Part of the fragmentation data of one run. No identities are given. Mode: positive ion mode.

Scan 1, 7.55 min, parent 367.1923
minor, 0-10%: 118.922 / 136.934 / 144.934 / 154.945 / 162.947 / 172.954 / 180.959 / 184.080 / 190.963 / 319.199 / 324.329 / 325.272 / 337.206
intermediate, 10-40%: 264.274 / 351.286 / 364.341 / 365.347 / 367.194
dominant, 40-100%: 142.940

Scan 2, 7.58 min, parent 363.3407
minor, 0-10%: 111.060 / 135.092 / 136.922 / 137.105 / 142.939 / 149.107 / 150.112 / 154.935 / 172.944 / 177.144 / 191.153 / 345.327
intermediate, 10-40%: 136.099
dominant, 40-100%: 363.340

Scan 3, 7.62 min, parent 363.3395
minor, 0-10%: 135.094 / 136.103 / 149.110 / 345.332
dominant, 40-100%: 363.339

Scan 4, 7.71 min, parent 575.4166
minor, 0-10%: 140.068 / 184.075 / 267.162 / 303.186 / 532.265 / 533.270 / 549.273
intermediate, 10-40%: 531.266
dominant, 40-100%: 575.417

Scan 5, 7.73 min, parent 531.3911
minor, 0-10%: 104.106 / 258.043 / 380.271 / 434.156 / 471.334 / 528.357 / 529.362
dominant, 40-100%: 531.392

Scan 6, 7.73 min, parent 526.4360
intermediate, 10-40%: 89.061 / 177.113 / 258.020 / 339.291
dominant, 40-100%: 133.087 / 155.010 / 184.075 / 341.309 / 524.270

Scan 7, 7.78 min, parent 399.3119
minor, 0-10%: 136.931 / 185.078 / 237.992 / 264.273 / 311.297
intermediate, 10-40%: 184.075 / 256.006
dominant, 40-100%: 399.312

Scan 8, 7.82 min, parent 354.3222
minor, 0-10%: 86.098 / 185.079 / 292.302
intermediate, 10-40%: 125.001 / 265.277
dominant, 40-100%: 184.076 / 264.272

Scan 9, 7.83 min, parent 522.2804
minor, 0-10%: 140.070 / 184.076 / 257.019 / 284.010 / 286.008 / 465.242 / 478.254 / 479.251 / 505.277 / 506.265 / 507.269
intermediate, 10-40%: 256.018 / 258.015 / 504.269
dominant, 40-100%: 522.280

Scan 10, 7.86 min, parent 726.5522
minor, 0-10%: 86.097 / 120.968 / 133.088 / 144.078 / 166.091 / 280.271 / 337.275 / 520.514 / 544.499 / 587.536 / 590.521 / 668.495 / 681.479 / 723.592 / 723.768
intermediate, 10-40%: 146.984 / 164.010 / 184.075 / 311.300 / 543.497 / 586.532 / 589.524 / 667.489 / 680.475 / 723.514
dominant, 40-100%: 542.493 / 585.526 / 666.487

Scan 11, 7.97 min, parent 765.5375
minor, 0-10%: 125.001 / 133.086 / 185.079 / 265.254 / 280.263 / 283.263 / 284.273 / 306.283 / 310.313 / 311.298 / 361.278 / 576.513 / 577.514 / 621.495 / 622.498 / 623.504 / 627.529 / 762.594
intermediate, 10-40%: 184.076
dominant, 40-100%: 765.537

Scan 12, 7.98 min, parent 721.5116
minor, 0-10%: 120.968 / 133.089 / 146.984 / 164.010 / 184.075 / 279.270 / 311.296 / 337.274 / 439.225 / 537.494 / 542.495 / 543.498 / 559.513 / 581.493 / 585.526 / 666.489 / 667.491 / 679.471 / 680.475
dominant, 40-100%: 721.512

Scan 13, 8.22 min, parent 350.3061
minor, 0-10%: 86.098 / 230.145 / 265.276
intermediate, 10-40%: 125.001 / 262.254 / 350.305
dominant, 40-100%: 184.075 / 264.272

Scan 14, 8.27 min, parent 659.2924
minor, 0-10%: 138.056 / 144.070 / 264.274 / 266.284 / 279.278 / 521.495 / 523.479
intermediate, 10-40%: 184.074 / 299.262
dominant, 40-100%: 659.293

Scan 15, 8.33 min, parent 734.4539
minor, 0-10%: 133.087 / 166.094 / 185.079 / 312.300 / 361.276 / 549.490 / 550.493
intermediate, 10-40%: 311.298 / 590.527
dominant, 40-100%: 184.075 / 734.450

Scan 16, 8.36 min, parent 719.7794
minor, 0-10%: 146.982 / 164.011 / 185.079 / 279.272 / 282.280 / 311.260 / 311.299 / 339.293 / 537.490 / 541.481 / 575.502 / 576.508 / 719.779
intermediate, 10-40%: 540.479 / 542.494 / 664.473 / 666.487 / 679.471
dominant, 40-100%: 184.075

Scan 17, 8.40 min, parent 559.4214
minor, 0-10%: 125.004 / 184.073 / 207.035 / 208.032 / 209.032 / 223.064 / 224.067 / 225.046 / 225.064 / 226.045 / 227.042 / 266.995 / 269.007 / 285.009 / 287.014 / 299.066 / 300.065 / 301.060 / 355.072 / 357.069 / 358.073 / 359.080 / 501.336 / 557.423
dominant, 40-100%: 559.421

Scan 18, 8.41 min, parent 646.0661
minor, 0-10%: 89.061 / 95.086 / 133.087 / 144.078 / 166.090 / 177.114 / 199.096 / 333.195 / 421.255 / 595.342
intermediate, 10-40%: 311.297 / 312.300
dominant, 40-100%: 646.065

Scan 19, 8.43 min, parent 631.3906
minor, 0-10%: 89.062 / 133.086 / 149.040 / 177.113 / 184.076 / 309.280 / 377.211 / 447.293 / 492.442 / 563.363 / 616.718 / 628.536 / 629.408
intermediate, 10-40%: 312.301
dominant, 40-100%: 311.298 / 631.390

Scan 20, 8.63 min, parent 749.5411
minor, 0-10%: 123.117 / 164.010 / 185.079 / 310.314 / 339.291 / 359.259 / 361.278 / 611.542 / 705.488
intermediate, 10-40%: 563.506 / 564.508
dominant, 40-100%: 184.075 / 749.543

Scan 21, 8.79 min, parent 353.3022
minor, 0-10%: 185.078
intermediate, 10-40%: 86.098 / 125.001
dominant, 40-100%: 184.075

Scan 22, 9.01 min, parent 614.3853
minor, 0-10%: 116.071 / 139.058 / 159.075 / 164.922 / 186.079 / 223.067 / 252.271 / 253.275 / 266.277 / 285.011 / 353.287 / 355.073 / 356.071 / 357.073 / 359.031 / 369.352 / 370.313 / 371.103 / 387.324 / 521.513 / 612.539
intermediate, 10-40%: 126.055 / 144.068 / 168.067 / 204.087 / 265.274 / 282.282 / 333.293 / 351.303 / 352.291 / 369.312 / 520.512 / 611.536
dominant, 40-100%: 115.088 / 138.056 / 264.270

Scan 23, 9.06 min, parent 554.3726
minor, 0-10%: 144.938 / 552.638
intermediate, 10-40%: 551.635
dominant, 40-100%: 142.940 / 554.372

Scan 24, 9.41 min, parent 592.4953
minor, 0-10%: 104.108 / 144.938 / 160.948 / 224.239 / 236.240 / 237.113 / 237.244 / 252.271 / 254.249 / 265.269 / 282.280 / 292.307 / 310.313 / 323.256 / 338.269 / 451.421 / 471.254 / 511.286 / 558.562 / 574.482 / 576.573 / 589.380 / 589.463 / 589.527 / 590.436
intermediate, 10-40%: 142.940 / 264.271
dominant, 40-100%: 592.494

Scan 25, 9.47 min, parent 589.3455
minor, 0-10%: 117.071 / 325.253
intermediate, 10-40%: 324.257 / 427.316 / 428.319
dominant, 40-100%: 323.254

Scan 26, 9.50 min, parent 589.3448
minor, 0-10%: 117.071 / 139.077 / 141.051 / 252.271 / 254.253 / 325.263 / 451.411 / 576.576 / 586.527 / 587.385 / 587.443 / 589.336
intermediate, 10-40%: 142.941 / 236.237 / 264.273 / 324.260 / 427.315 / 428.317 / 587.488
dominant, 40-100%: 323.254 / 587.552

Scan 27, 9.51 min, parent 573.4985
minor, 0-10%: 123.042 / 137.056 / 236.240 / 264.273 / 529.459 / 541.452 / 553.431 / 559.463 / 560.474 / 571.409 / 571.453
dominant, 40-100%: 573.499

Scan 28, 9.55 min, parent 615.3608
minor, 0-10%: 117.071 / 351.270 / 455.333
intermediate, 10-40%: 350.272 / 454.336
dominant, 40-100%: 349.270 / 453.333

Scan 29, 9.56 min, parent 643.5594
minor, 0-10%: 95.087 / 115.089 / 150.117 / 159.077 / 179.069 / 184.077 / 203.147 / 250.255 / 252.271 / 263.262 / 265.271 / 280.265 / 282.284 / 284.269 / 301.236 / 311.253 / 337.278 / 365.321 / 366.326 / 369.289 / 380.345 / 383.333 / 384.328 / 398.352 / 421.355 / 507.442 / 508.435 / 628.612 / 640.450 / 640.571 / 640.957 / 641.465 / 641.590
intermediate, 10-40%: 262.255 / 264.269
dominant, 40-100%: 643.558

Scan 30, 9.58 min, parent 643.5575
minor, 0-10%: 109.104 / 115.089 / 148.100 / 149.108 / 197.079 / 236.236 / 237.109 / 252.264 / 263.259 / 265.276 / 266.278 / 280.266 / 282.281 / 285.240 / 301.230 / 337.275 / 338.275 / 366.324 / 369.292 / 370.300 / 383.329 / 384.328 / 507.439 / 508.445 / 625.540 / 628.599 / 629.608 / 640.374 / 640.568 / 641.955
intermediate, 10-40%: 262.254 / 264.272 / 640.445 / 640.948 / 641.444
dominant, 40-100%: 643.558

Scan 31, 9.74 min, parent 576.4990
minor, 0-10%: 111.117 / 264.268 / 282.280 / 297.237 / 502.506 / 503.508 / 559.470 / 561.484 / 562.489 / 573.439 / 573.576 / 574.440 / 574.507
intermediate, 10-40%: 573.498
dominant, 40-100%: 576.498

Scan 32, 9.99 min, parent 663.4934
minor, 0-10%: 119.085 / 128.033 / 193.082 / 247.205 / 250.253 / 263.259 / 264.274 / 280.265 / 283.275 / 311.296 / 334.238 / 421.262 / 422.275 / 435.287 / 521.454 / 522.457 / 559.482 / 577.463 / 596.513 / 644.646 / 645.489 / 660.523 / 661.497 / 661.579
intermediate, 10-40%: 184.075 / 262.255 / 576.463 / 594.509 / 595.513
dominant, 40-100%: 663.492

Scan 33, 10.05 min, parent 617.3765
minor, 0-10%: 117.071 / 353.286 / 540.005
intermediate, 10-40%: 352.288 / 456.350
dominant, 40-100%: 351.285 / 455.347

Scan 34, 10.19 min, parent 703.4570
minor, 0-10%: 185.077 / 355.070 / 522.529 / 699.537 / 700.424 / 701.554
intermediate, 10-40%: 700.543
dominant, 40-100%: 184.075 / 703.457

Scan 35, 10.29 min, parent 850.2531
minor, 0-10%: 149.046 / 167.057 / 224.065 / 225.044 / 239.097 / 267.000 / 300.063 / 301.062 / 358.071 / 360.029 / 361.027 / 373.100 / 430.091 / 431.091 / 445.122 / 446.122 / 503.106
intermediate, 10-40%: 223.065 / 281.052 / 285.011 / 297.084 / 299.064 / 341.019 / 356.073 / 357.070 / 359.031 / 371.104 / 372.105 / 429.089
dominant, 40-100%: 355.072

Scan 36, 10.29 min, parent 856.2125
minor, 0-10%: 184.075 / 223.064 / 225.063 / 281.054 / 283.054 / 285.012 / 286.014 / 287.007 / 298.086 / 300.067 / 301.063 / 341.018 / 342.019 / 343.021 / 344.017 / 358.072 / 359.032 / 359.068 / 360.031 / 361.028 / 371.102 / 372.104 / 373.099 / 374.097 / 375.094 / 430.092 / 431.090 / 432.089 / 604.533 / 738.583 / 796.515
intermediate, 10-40%: 299.065 / 355.073 / 356.073 / 357.071
dominant, 40-100%: 856.209

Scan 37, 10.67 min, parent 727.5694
minor, 0-10%: 284.298 / 550.554 / 685.439 / 686.446 / 725.548
dominant, 40-100%: 727.571

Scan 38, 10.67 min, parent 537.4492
intermediate, 10-40%: 252.271 / 265.273 / 282.279 / 537.451
dominant, 40-100%: 264.270

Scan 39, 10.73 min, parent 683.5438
minor, 0-10%: 560.503
dominant, 40-100%: 683.545

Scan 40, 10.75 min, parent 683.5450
minor, 0-10%: 164.011 / 256.237 / 521.461 / 560.503 / 561.501 / 641.418 / 680.620
dominant, 40-100%: 683.545

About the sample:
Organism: Homo sapiens
Acquired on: maXis
Extract: methanol
Material: saliva
Time: time point 1
Treatment: before tooth brushing
Title: SEED - Saliva Metabolomics
Repository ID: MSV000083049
